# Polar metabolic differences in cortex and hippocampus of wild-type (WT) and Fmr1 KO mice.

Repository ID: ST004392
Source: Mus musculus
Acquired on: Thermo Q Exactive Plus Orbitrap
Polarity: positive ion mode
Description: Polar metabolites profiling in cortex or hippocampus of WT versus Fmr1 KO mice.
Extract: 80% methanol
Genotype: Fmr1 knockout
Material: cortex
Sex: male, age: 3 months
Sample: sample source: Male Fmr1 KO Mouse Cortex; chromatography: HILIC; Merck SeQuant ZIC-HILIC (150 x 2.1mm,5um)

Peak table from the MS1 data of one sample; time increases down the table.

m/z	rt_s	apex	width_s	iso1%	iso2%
175.113	801	3.7e5	7	-	-
309.094	801	7.7e4	118	-	-
144.982	803	6.7e5	6	-	-
737.804	803	1.4e5	20	-	-
122.076	803	1.3e5	26	-	-
94.066	803	7.2e4	41	-	-
160.076	804	3.2e5	84	-	-
668.013	806	1.4e5	19	-	-
932.773	806	1.3e5	9	-	-
989.056	807	2.0e5	4	-	-
884.418	807	1.7e5	17	-	-
840.700	809	1.1e5	13	-	-
885.737	809	7.6e4	16	-	-
203.007	809	7.1e4	99	-	-
693.593	810	6.2e4	7	-	-
988.348	812	3.5e5	16	-	-
691.942	812	1.3e5	15	-	-
884.576	813	2.6e5	12	-	-
933.386	813	1.6e5	13	-	-
709.640	813	7.4e4	28	-	-
274.092	813	5.0e4	22	-	-
840.449	815	1.9e5	15	-	-
709.763	815	1.0e5	15	-	-
738.005	815	6.9e4	15	-	-
883.788	816	1.0e5	12	-	-
765.241	816	8.0e4	22	-	-
102.055	816	5.5e4	16	-	-
115.095	817	5.7e4	10	-	-
840.497	819	1.5e5	26	-	-
987.760	819	1.4e5	9	-	-
932.775	819	1.1e5	10	-	-
840.350	820	1.1e5	13	-	-
709.890	822	9.1e4	12	-	-
738.138	823	1.0e5	13	-	-
158.165	823	6.3e4	42	-	-
932.888	825	7.6e4	16	-	-
286.237	825	5.2e4	37	-	-
840.301	826	9.4e4	15	-	-
96.958	826	5.3e4	10	-	-
214.099	826	4.6e4	15	-	-
933.441	828	1.1e5	9	-	-
120.081	828	4.8e4	9	-	-
314.269	828	4.5e4	15	-	-
146.081	829	4.9e4	19	-	-
112.051	829	4.6e4	15	-	-
883.894	831	6.7e4	19	-	-
188.130	832	4.9e4	12	-	-
127.087	832	4.8e4	13	-	-
988.290	834	1.2e5	38	-	-
737.939	834	8.1e4	12	-	-
114.055	834	4.8e4	10	-	-
232.169	834	4.3e4	15	-	-
932.717	835	1.1e5	19	-	-
216.157	835	9.1e4	10	-	-
256.263	835	5.4e4	31	-	-
125.038	835	5.2e4	29	-	-
840.349	836	6.2e4	10	-	-
175.131	836	4.5e4	10	-	-
934.164	838	1.5e5	18	-	-
884.419	838	1.3e5	12	-	-
158.083	838	7.3e4	15	-	-
123.081	838	5.7e4	29	-	-
95.050	838	5.0e4	9	-	-
81.070	838	4.3e4	13	-	-
932.606	839	8.3e4	15	153	-
884.364	839	6.8e4	9	-	-
72.045	839	4.7e4	23	-	-
172.112	839	4.5e4	18	-	-
761.509	842	2.7e5	22	-	-
716.774	842	2.0e5	12	-	-
812.945	842	8.9e4	20	-	-
177.958	842	6.3e4	47	-	-
149.060	842	4.9e4	16	-	-
762.571	844	1.2e5	15	-	-
840.548	844	1.0e5	25	-	-
761.322	845	3.9e5	18	-	-
716.479	845	2.4e5	10	-	-
716.538	845	2.3e5	12	-	-
870.151	845	1.3e5	13	-	-
810.672	845	1.1e5	13	86	-
936.933	845	6.9e4	10	-	-
761.196	847	5.5e5	15	18	-
812.009	847	4.1e5	18	-	-
761.071	847	3.1e5	10	68	-
811.875	847	2.9e5	22	91	-
811.810	847	2.0e5	12	155	-
869.936	847	2.0e5	13	40	-
716.421	847	1.6e5	15	-	-
870.080	847	1.5e5	20	62	-
761.633	847	1.4e5	18	44	-
869.795	847	1.2e5	13	-	-
812.341	847	1.2e5	15	-	-
870.293	847	5.7e4	12	-	-
138.055	847	3.9e4	12	-	-
761.384	848	4.7e5	15	-	-
811.942	848	3.7e5	13	-	-
812.076	848	3.3e5	22	41	-
761.697	848	2.0e5	6	-	-
716.715	848	1.8e5	13	-	-
813.210	848	1.5e5	18	-	-
